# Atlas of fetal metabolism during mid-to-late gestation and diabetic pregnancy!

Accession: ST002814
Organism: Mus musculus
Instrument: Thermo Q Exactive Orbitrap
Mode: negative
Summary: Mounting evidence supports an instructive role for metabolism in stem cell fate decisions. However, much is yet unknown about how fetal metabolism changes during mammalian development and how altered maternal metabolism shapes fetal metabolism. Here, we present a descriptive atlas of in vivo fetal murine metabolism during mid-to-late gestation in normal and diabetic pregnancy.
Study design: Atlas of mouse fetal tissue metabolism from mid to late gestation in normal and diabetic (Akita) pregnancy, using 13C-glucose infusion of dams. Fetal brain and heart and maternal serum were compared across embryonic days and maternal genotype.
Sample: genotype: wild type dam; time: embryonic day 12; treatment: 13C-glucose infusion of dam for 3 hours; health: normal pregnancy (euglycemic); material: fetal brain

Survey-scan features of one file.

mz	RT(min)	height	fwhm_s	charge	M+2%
398.0188	23.87	1.9e4	122	-	-
200.9102	23.87	1.6e4	118	-	-
186.5164	23.87	1.5e4	115	-	-
182.9541	23.94	7.5e4	138	-	-
336.8967	23.94	2.6e4	140	-	-
166.0383	23.94	9.7e3	50	-	-
182.9452	24.00	2.2e4	75	-	-
166.0643	24.00	2.0e4	295	-	-
182.9809	24.00	1.8e4	68	-	-
96.9831	24.00	1.4e4	250	-	-
136.9405	24.00	1.3e4	100	-	-
259.9193	24.00	1.2e4	147	-	-
99.0060	24.00	1.0e4	126	-	-
77.0128	24.06	1.6e4	58	-	-
275.9337	24.06	1.5e4	143	-	-
258.9196	24.12	6.1e4	192	-	-
136.9466	24.12	3.8e4	122	-	-
257.9233	24.12	1.6e4	161	-	-
94.9687	24.12	1.1e4	90	-	-
132.9654	24.12	9.7e3	278	-	-
282.2788	24.18	1.1e4	126	-	-
314.0241	24.24	1.5e4	133	-	-
242.2191	24.24	9.4e3	58	-	-
309.1693	24.30	9.9e3	103	-	-
290.9008	24.30	9.9e3	44	-	-
168.1012	24.30	9.1e3	104	-	-
376.0371	24.30	8.8e3	146	-	-
183.0275	24.36	5.9e4	50	-	-
276.9303	24.36	4.9e4	185	-	-
141.9359	24.36	1.6e4	126	-	-
302.9264	24.36	1.2e4	143	-	-
299.9117	24.36	1.1e4	143	-	-
166.0450	24.42	1.8e4	93	-	-
187.1321	24.42	1.0e4	276	-	-
278.2474	24.42	1.0e4	178	-	-
182.9374	24.48	3.8e4	25	-	-
166.0309	24.48	1.0e4	22	-	-
440.8697	24.48	9.3e3	33	-	-
167.0519	24.54	2.1e4	58	-	-
288.1200	24.54	9.0e3	101	-	-
184.9662	24.60	5.7e4	47	-	-
163.9858	24.60	1.2e4	167	-	-
241.9635	24.60	1.0e4	69	-	-
184.9889	24.66	1.6e4	14	-	-
380.9034	24.66	1.4e4	132	-	-
292.1904	24.66	9.1e3	72	-	-
194.9383	24.72	1.1e4	40	-	-
277.9299	24.72	9.4e3	90	-	-
111.0434	24.78	1.1e4	72	-	-
215.1636	24.78	1.0e4	69	-	-
241.1794	24.78	1.0e4	115	-	-
264.9418	24.78	8.9e3	104	-	-
164.9821	24.84	2.2e4	174	-	-
294.1776	24.84	9.4e3	83	-	-
227.1636	24.84	9.3e3	231	-	-
183.0305	24.90	2.5e4	33	-	-
172.1405	24.90	1.0e4	196	-	-
242.9598	24.96	1.7e4	118	-	-
182.9814	24.96	1.2e4	29	-	-
279.2315	25.02	1.3e4	111	-	-
123.0433	25.02	9.2e3	146	-	-
236.9087	25.08	1.1e4	129	-	-
167.0519	25.14	2.1e4	28	-	-
178.0529	25.14	9.5e3	173	-	-
184.9923	25.14	9.5e3	14	-	-
213.1479	25.26	1.1e4	185	-	-
448.2097	25.26	9.6e3	57	-	-
182.9789	25.31	2.4e4	56	-	-
166.0600	25.31	2.0e4	92	-	-
182.9370	25.37	4.5e4	32	-	-
194.0806	25.43	1.0e4	42	-	-
83.0234	25.43	9.6e3	89	-	-
166.0383	25.55	1.1e4	84	-	-
248.9717	25.55	1.1e4	53	-	-
184.9421	25.55	9.7e3	46	-	-
294.1776	25.55	9.2e3	77	-	-
183.0277	25.61	6.4e4	32	-	-
182.9442	25.61	2.5e4	49	-	-
166.0454	25.61	2.3e4	84	-	-
196.0961	25.61	1.1e4	125	-	-
167.0518	25.67	2.3e4	31	-	-
165.9954	25.67	1.5e4	226	-	-
182.9548	25.72	8.0e4	160	-	-
184.9508	25.78	2.7e4	275	-	-
184.9888	25.90	1.9e4	24	-	-
77.0128	25.90	1.8e4	103	-	-
334.0174	25.96	9.3e3	67	-	-
97.0277	25.96	9.0e3	52	-	-
225.0754	25.96	9.0e3	109	-	-
275.0909	25.96	8.8e3	53	-	-
166.0813	26.02	9.0e3	21	-	-
106.0393	26.08	3.2e4	17	-	-
182.9269	26.08	1.4e4	28	-	-
314.0240	26.37	1.2e4	56	-	-
182.9369	26.48	5.0e4	56	-	-
166.0306	26.48	1.7e4	84	-	-
167.0519	26.60	2.4e4	52	-	-
182.9298	26.77	4.8e4	148	-	-
275.9337	26.77	8.8e3	35	-	-
182.9556	26.83	8.1e4	59	-	-
